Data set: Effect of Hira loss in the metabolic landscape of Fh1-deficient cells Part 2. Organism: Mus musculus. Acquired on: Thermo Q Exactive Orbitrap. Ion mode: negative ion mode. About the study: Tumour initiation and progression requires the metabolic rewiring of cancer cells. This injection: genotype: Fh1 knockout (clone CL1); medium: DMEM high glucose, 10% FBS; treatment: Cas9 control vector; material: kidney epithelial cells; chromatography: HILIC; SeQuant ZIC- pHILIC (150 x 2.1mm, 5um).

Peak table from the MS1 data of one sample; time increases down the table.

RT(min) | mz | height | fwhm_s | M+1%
1.33 | 231.176 | 9.9e4 | 8 | -
1.33 | 379.216 | 9.9e4 | 5 | -
1.33 | 363.161 | 9.1e4 | 8 | -
1.33 | 275.166 | 8.4e4 | 10 | -
1.35 | 315.291 | 8.9e5 | 15 | 21
1.35 | 258.153 | 6.7e5 | 10 | 17
1.35 | 221.155 | 4.3e5 | 13 | -
1.35 | 236.106 | 3.4e5 | 9 | -
1.35 | 349.145 | 2.9e5 | 10 | -
1.35 | 409.224 | 2.9e5 | 14 | -
1.35 | 357.150 | 2.3e5 | 13 | -
1.35 | 689.428 | 2.2e5 | 9 | -
1.35 | 247.170 | 1.5e5 | 14 | -
1.35 | 279.160 | 1.5e5 | 11 | -
1.35 | 645.451 | 1.3e5 | 13 | -
1.35 | 313.239 | 1.3e5 | 11 | -
1.35 | 374.140 | 1.2e5 | 10 | -
1.35 | 225.186 | 1.2e5 | 13 | -
1.35 | 425.219 | 1.1e5 | 8 | -
1.35 | 307.156 | 1.1e5 | 6 | -
1.35 | 240.059 | 9.4e4 | 13 | -
1.37 | 309.171 | 1.2e6 | 9 | 17
1.37 | 269.140 | 8.0e5 | 9 | 14
1.37 | 365.140 | 8.0e5 | 10 | 25
1.37 | 597.306 | 7.8e5 | 13 | 24
1.37 | 343.171 | 7.0e5 | 15 | 28
1.37 | 411.240 | 5.8e5 | 14 | 28
1.37 | 239.060 | 5.8e5 | 20 | -
1.37 | 621.306 | 5.1e5 | 13 | 34
1.37 | 640.390 | 4.9e5 | 8 | 34
1.37 | 619.290 | 2.8e5 | 13 | 42
1.37 | 207.139 | 2.2e5 | 10 | -
1.37 | 291.161 | 2.1e5 | 10 | -
1.37 | 296.132 | 2.0e5 | 8 | -
1.37 | 735.532 | 2.0e5 | 15 | 49
1.37 | 235.073 | 1.8e5 | 6 | -
1.37 | 325.166 | 1.4e5 | 9 | -
1.37 | 524.300 | 1.4e5 | 14 | -
1.37 | 372.161 | 1.3e5 | 14 | -
1.37 | 359.166 | 1.3e5 | 13 | -
1.37 | 257.140 | 1.3e5 | 14 | -
1.37 | 295.134 | 1.2e5 | 9 | -
1.37 | 342.310 | 1.2e5 | 18 | -
1.37 | 628.326 | 1.1e5 | 9 | -
1.37 | 285.207 | 8.9e4 | 14 | -
1.39 | 599.322 | 7.7e5 | 14 | 39
1.39 | 135.066 | 6.4e5 | 14 | -
1.39 | 478.295 | 5.1e5 | 14 | 31
1.39 | 462.300 | 3.5e5 | 14 | 29
1.39 | 230.122 | 3.5e5 | 8 | -
1.39 | 427.234 | 3.3e5 | 10 | -
1.39 | 211.134 | 2.9e5 | 15 | -
1.39 | 522.284 | 2.6e5 | 11 | -
1.39 | 329.235 | 2.3e5 | 14 | -
1.39 | 209.155 | 2.2e5 | 8 | -
1.39 | 475.171 | 2.0e5 | 14 | -
1.39 | 235.134 | 1.7e5 | 14 | -
1.39 | 526.296 | 1.7e5 | 14 | -
1.39 | 242.122 | 1.6e5 | 8 | -
1.39 | 502.296 | 1.6e5 | 11 | -
1.39 | 98.813 | 1.6e5 | 14 | -
1.39 | 409.237 | 1.5e5 | 10 | -
1.39 | 255.124 | 1.2e5 | 17 | -
1.39 | 213.150 | 1.2e5 | 8 | -
1.39 | 333.208 | 1.1e5 | 8 | -
1.39 | 207.088 | 1.1e5 | 13 | -
1.39 | 229.144 | 9.9e4 | 17 | -
1.39 | 265.181 | 9.8e4 | 11 | -
1.39 | 610.374 | 9.4e4 | 13 | -
1.39 | 595.289 | 8.9e4 | 10 | -
1.39 | 295.155 | 8.5e4 | 10 | -
1.41 | 524.279 | 5.9e5 | 14 | 33
1.41 | 584.358 | 5.8e5 | 15 | 28
1.41 | 216.106 | 5.4e5 | 8 | -
1.41 | 464.315 | 5.1e5 | 14 | 23
1.41 | 351.218 | 3.8e5 | 9 | -
1.41 | 241.145 | 3.0e5 | 30 | -
1.41 | 477.168 | 2.4e5 | 11 | -
1.41 | 322.166 | 1.8e5 | 13 | -
1.41 | 467.279 | 1.6e5 | 13 | -
1.41 | 634.380 | 1.5e5 | 13 | -
1.41 | 300.088 | 1.4e5 | 9 | -
1.41 | 568.363 | 1.3e5 | 11 | -
1.41 | 569.274 | 1.1e5 | 11 | -
1.41 | 303.146 | 1.1e5 | 26 | -
1.41 | 215.038 | 1.1e5 | 6 | -
1.41 | 224.057 | 9.5e4 | 5 | -
1.41 | 630.342 | 9.4e4 | 11 | -
1.41 | 215.129 | 9.1e4 | 19 | -
1.41 | 476.279 | 9.0e4 | 9 | -
1.41 | 299.027 | 8.3e4 | 8 | -
1.43 | 556.326 | 1.2e6 | 13 | 28
1.43 | 500.279 | 1.1e6 | 13 | 31
1.43 | 436.284 | 8.4e5 | 13 | 23
1.43 | 480.310 | 3.5e5 | 14 | 30
1.43 | 498.263 | 3.2e5 | 11 | 27
1.43 | 571.290 | 2.9e5 | 13 | 30
1.43 | 498.290 | 2.6e5 | 10 | -
1.43 | 474.235 | 2.4e5 | 13 | -
1.43 | 373.143 | 2.1e5 | 11 | -
1.43 | 540.331 | 1.4e5 | 10 | -
1.43 | 443.229 | 1.2e5 | 13 | -
1.43 | 580.326 | 1.0e5 | 8 | -
1.45 | 582.342 | 9.7e5 | 14 | 27
1.45 | 202.091 | 4.9e5 | 6 | -
1.45 | 452.279 | 2.0e5 | 11 | -
1.45 | 604.327 | 1.4e5 | 13 | -
1.45 | 307.167 | 1.3e5 | 30 | -
1.45 | 375.159 | 1.2e5 | 15 | -
1.45 | 149.010 | 1.1e5 | 5 | -
1.45 | 123.902 | 1.1e5 | 44 | -
1.45 | 779.469 | 1.1e5 | 9 | -
1.45 | 606.341 | 1.0e5 | 8 | -
1.45 | 417.227 | 9.3e4 | 11 | -
1.45 | 407.221 | 8.0e4 | 6 | -
1.48 | 554.311 | 5.4e5 | 11 | 32
1.48 | 633.377 | 3.7e5 | 15 | -
1.48 | 542.347 | 2.9e5 | 14 | 30
1.48 | 353.234 | 2.8e5 | 8 | -
1.48 | 450.263 | 2.3e5 | 10 | -
1.48 | 167.038 | 2.1e5 | 8 | -
1.48 | 166.040 | 2.1e5 | 8 | -
1.48 | 201.023 | 1.8e5 | 9 | -
1.48 | 402.177 | 1.7e5 | 10 | -
1.48 | 227.990 | 1.6e5 | 11 | -
1.48 | 435.252 | 1.3e5 | 15 | -
1.48 | 565.350 | 1.3e5 | 9 | -
1.48 | 329.162 | 1.0e5 | 9 | -
1.48 | 405.192 | 9.3e4 | 13 | -
1.50 | 438.300 | 4.8e5 | 13 | 28
1.50 | 353.161 | 3.1e5 | 8 | -
1.50 | 448.307 | 2.2e5 | 8 | -
1.50 | 242.176 | 1.6e5 | 5 | -
1.50 | 251.129 | 1.5e5 | 11 | -
1.50 | 466.331 | 1.4e5 | 13 | -
1.50 | 193.087 | 1.4e5 | 10 | -
1.50 | 386.183 | 1.3e5 | 23 | -
1.50 | 153.092 | 1.3e5 | 9 | -
1.50 | 277.156 | 1.3e5 | 5 | -
1.50 | 528.295 | 9.7e4 | 6 | -
1.52 | 238.109 | 6.1e5 | 30 | -
1.52 | 243.171 | 5.4e5 | 6 | -
1.52 | 351.034 | 2.6e5 | 6 | -
1.52 | 285.126 | 2.0e5 | 5 | -
1.52 | 355.177 | 2.0e5 | 8 | -
1.52 | 211.098 | 1.9e5 | 10 | -
1.52 | 248.990 | 1.7e5 | 6 | -
1.52 | 225.113 | 1.4e5 | 10 | -
1.52 | 163.077 | 1.3e5 | 8 | -
1.52 | 167.108 | 1.1e5 | 5 | -
1.52 | 219.186 | 1.1e5 | 9 | -
1.52 | 200.075 | 9.3e4 | 5 | -
1.54 | 171.103 | 7.7e5 | 8 | -
1.54 | 229.156 | 6.6e5 | 5 | -
1.54 | 378.242 | 2.8e5 | 5 | -
1.54 | 199.098 | 2.2e5 | 13 | -
1.54 | 277.018 | 1.7e5 | 4 | -
1.54 | 173.118 | 1.5e5 | 13 | -
1.54 | 213.113 | 1.3e5 | 8 | -
1.54 | 243.124 | 1.2e5 | 10 | -
1.54 | 239.093 | 1.2e5 | 20 | -
1.54 | 198.077 | 1.2e5 | 9 | -
1.54 | 189.113 | 1.1e5 | 5 | -
1.54 | 197.082 | 1.1e5 | 10 | -
1.54 | 152.072 | 1.0e5 | 14 | -
1.54 | 297.171 | 9.6e4 | 10 | -
1.54 | 269.103 | 8.8e4 | 11 | -
1.54 | 167.071 | 8.4e4 | 6 | -
1.54 | 181.087 | 8.2e4 | 15 | -
1.56 | 231.135 | 5.9e5 | 5 | -
1.56 | 172.098 | 5.5e5 | 4 | -
1.56 | 192.067 | 4.6e5 | 5 | -
1.56 | 226.109 | 3.8e5 | 5 | -
1.56 | 217.065 | 3.2e5 | 4 | -
1.56 | 241.119 | 3.1e5 | 4 | -
1.56 | 289.093 | 3.1e5 | 4 | -
1.56 | 206.082 | 2.8e5 | 4 | -
1.56 | 254.698 | 2.6e5 | 6 | -
1.56 | 227.093 | 2.3e5 | 9 | -
1.56 | 215.093 | 2.3e5 | 13 | -
1.56 | 201.124 | 2.2e5 | 4 | -
1.56 | 215.140 | 2.2e5 | 4 | -
1.56 | 227.104 | 2.1e5 | 5 | -
1.56 | 314.172 | 2.1e5 | 4 | -
1.56 | 358.199 | 2.0e5 | 5 | -
1.56 | 523.271 | 2.0e5 | 5 | -
1.56 | 111.009 | 1.9e5 | 6 | -
1.56 | 131.071 | 1.9e5 | 5 | -
1.56 | 267.124 | 1.8e5 | 4 | -
1.56 | 158.082 | 1.7e5 | 10 | -
1.56 | 241.108 | 1.6e5 | 13 | -
1.56 | 283.119 | 1.6e5 | 6 | -
1.56 | 224.093 | 1.6e5 | 11 | -
1.56 | 316.141 | 1.5e5 | 4 | -
1.56 | 159.102 | 1.4e5 | 10 | -
1.56 | 227.129 | 1.4e5 | 22 | -
1.56 | 312.146 | 1.3e5 | 5 | -
1.56 | 196.098 | 1.3e5 | 4 | -
1.56 | 175.098 | 1.3e5 | 4 | -
1.56 | 201.113 | 1.3e5 | 14 | -
